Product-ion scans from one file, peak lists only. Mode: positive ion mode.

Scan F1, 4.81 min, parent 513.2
strong (>30%): 52.6 54.4 72.5 79.5 88.3 89.0 100.2 108.0 220.1 240.6 267.7 294.3 313.1 369.8 404.7 437.2

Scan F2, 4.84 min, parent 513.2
strong (>30%): 65.3 81.7 97.6 133.3 166.2 220.1 315.0 351.8 501.0

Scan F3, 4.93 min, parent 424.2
strong (>30%): 54.4 67.1 85.2 99.6 149.9 156.9 212.5 220.1 231.7 241.0

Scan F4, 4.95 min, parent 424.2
strong (>30%): 56.5 62.5 65.1 86.3 90.8 122.2 210.9 220.1 294.2

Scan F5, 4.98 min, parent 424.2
strong (>30%): 56.6 84.4 95.9 97.6 106.9 118.9 130.4 139.8 169.7 228.1

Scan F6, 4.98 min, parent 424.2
strong (>30%): 215.8 396.1 424.2
medium (5-30%): 50.3 51.4 59.9 65.2 74.9 87.0 97.4 135.0 314.3

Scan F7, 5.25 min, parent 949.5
strong (>30%): 185.0 217.0 239.1 313.1 331.1 349.1 641.4
medium (5-30%): 137.1 155.0 163.0 168.3 182.4 189.2 215.1 220.1 269.1 523.7 623.4

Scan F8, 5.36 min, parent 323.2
strong (>30%): 138.0 155.0
medium (5-30%): 52.1 57.6 59.3 74.5 85.1 85.6 110.0 192.8 198.9 220.1

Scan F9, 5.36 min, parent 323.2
strong (>30%): 155.0
medium (5-30%): 138.0 306.2 323.2

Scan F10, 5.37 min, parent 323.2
strong (>30%): 155.0
medium (5-30%): 138.0
weak (<5%): 220.1 323.2

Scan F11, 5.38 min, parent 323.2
strong (>30%): 155.0
medium (5-30%): 138.0 306.2 323.2 323.2

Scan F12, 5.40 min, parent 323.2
strong (>30%): 155.0
medium (5-30%): 138.0 216.9 306.2 323.2 323.2

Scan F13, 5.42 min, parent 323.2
strong (>30%): 69.6 72.2 74.1 82.2 101.1 143.4 220.1 229.3

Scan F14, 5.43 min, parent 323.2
strong (>30%): 155.0
medium (5-30%): 216.9 306.2 323.2 323.2
weak (<5%): 54.6 84.9 99.6 138.0 313.5

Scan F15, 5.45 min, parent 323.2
strong (>30%): 155.0
medium (5-30%): 216.9 306.2 323.2 323.2
weak (<5%): 67.0 68.4 90.3 138.0 161.2 162.6 177.3 257.1 282.1 296.5 304.2

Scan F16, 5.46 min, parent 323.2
strong (>30%): 155.0
medium (5-30%): 121.8 124.4 138.3 143.2 152.5 220.1 290.2

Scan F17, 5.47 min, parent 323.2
strong (>30%): 59.4 79.3 81.0 89.7 121.3 184.2 219.8 220.0 225.5

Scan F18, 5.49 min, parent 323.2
strong (>30%): 155.0
medium (5-30%): 56.2 56.9 79.2 99.0 102.0 141.9 208.5 220.0

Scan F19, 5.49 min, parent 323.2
strong (>30%): 155.0
medium (5-30%): 65.0 90.2 133.1 180.4 216.9 224.2 305.2

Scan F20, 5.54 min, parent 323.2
strong (>30%): 155.0 216.9
medium (5-30%): 60.9 78.2 150.1 184.1 323.2 323.2

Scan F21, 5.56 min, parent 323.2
strong (>30%): 50.5 59.8 67.3 84.0 85.7 92.8 97.0 100.6 110.2 155.0 167.5 220.1 225.8 228.7

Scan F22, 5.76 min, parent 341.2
strong (>30%): 341.2
medium (5-30%): 220.0
weak (<5%): 90.0 102.4 102.5 142.9 153.9 161.2 213.0 226.2

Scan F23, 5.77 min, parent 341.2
strong (>30%): 55.4 60.5 101.7 164.4 171.2 199.5 220.1 262.6 270.7

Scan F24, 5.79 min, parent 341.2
strong (>30%): 53.7 56.5 67.3 78.7 84.2 97.9 109.7 130.1 200.1 220.0

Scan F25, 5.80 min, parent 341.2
strong (>30%): 341.2
medium (5-30%): 216.7
weak (<5%): 50.6 57.3 75.1 101.2 124.6 201.3

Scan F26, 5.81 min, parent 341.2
strong (>30%): 220.1 341.2
medium (5-30%): 53.3 53.6 68.9 69.7 70.7 105.4 139.7 142.7

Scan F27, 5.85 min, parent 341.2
strong (>30%): 68.1 78.2 127.1 133.0 135.0 137.1 150.0 159.7 165.1 220.1

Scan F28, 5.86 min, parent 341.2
strong (>30%): 341.2
weak (<5%): 57.5 62.1 66.9 87.0 106.0 163.1 220.0

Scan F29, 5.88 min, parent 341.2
strong (>30%): 341.2
weak (<5%): 191.9 220.1 341.3

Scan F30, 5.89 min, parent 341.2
strong (>30%): 61.3 73.3 77.9 111.1 113.4 131.5 172.7 220.0 220.1

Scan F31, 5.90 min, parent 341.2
strong (>30%): 341.2
weak (<5%): 341.1

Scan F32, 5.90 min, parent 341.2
strong (>30%): 341.2
weak (<5%): 52.0 60.1 107.0 147.0 269.1

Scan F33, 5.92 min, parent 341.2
strong (>30%): 51.7 55.2 96.8 130.8 158.3 185.5 191.5 193.8 198.1 220.1

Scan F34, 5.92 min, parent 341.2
strong (>30%): 341.2
weak (<5%): 216.7 341.3

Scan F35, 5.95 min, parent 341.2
strong (>30%): 341.2
medium (5-30%): 50.8 66.0 78.1 96.6 127.0 131.9 220.1 294.2

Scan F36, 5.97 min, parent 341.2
strong (>30%): 341.2
medium (5-30%): 216.7
weak (<5%): 71.3 115.4 180.8 253.7 258.1 276.0

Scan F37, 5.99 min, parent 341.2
strong (>30%): 50.7 51.1 55.5 62.4 64.8 72.3 123.0 134.4 156.7 202.3 208.3 220.0

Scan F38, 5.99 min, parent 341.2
strong (>30%): 341.2
medium (5-30%): 138.2 216.7 286.7
weak (<5%): 55.6 61.0 69.9 75.9

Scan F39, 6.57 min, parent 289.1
strong (>30%): 55.1 91.1 163.0 175.0 187.0 191.0
medium (5-30%): 52.4 61.7 69.0 105.1 119.0 121.0 131.0 147.0 157.0 171.0 173.0 189.1

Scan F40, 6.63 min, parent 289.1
strong (>30%): 55.1 163.0 175.0 187.0
medium (5-30%): 69.1 91.1 95.1 103.1 105.1 119.0 131.0 159.0 173.0 189.1 191.0 201.1 205.0 220.0

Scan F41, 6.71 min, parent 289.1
strong (>30%): 55.1 69.1 163.0 175.0 187.0 191.0
medium (5-30%): 57.1 91.1 103.1 119.0 131.0 145.1 173.0 173.1 189.1 201.1 205.1 220.1
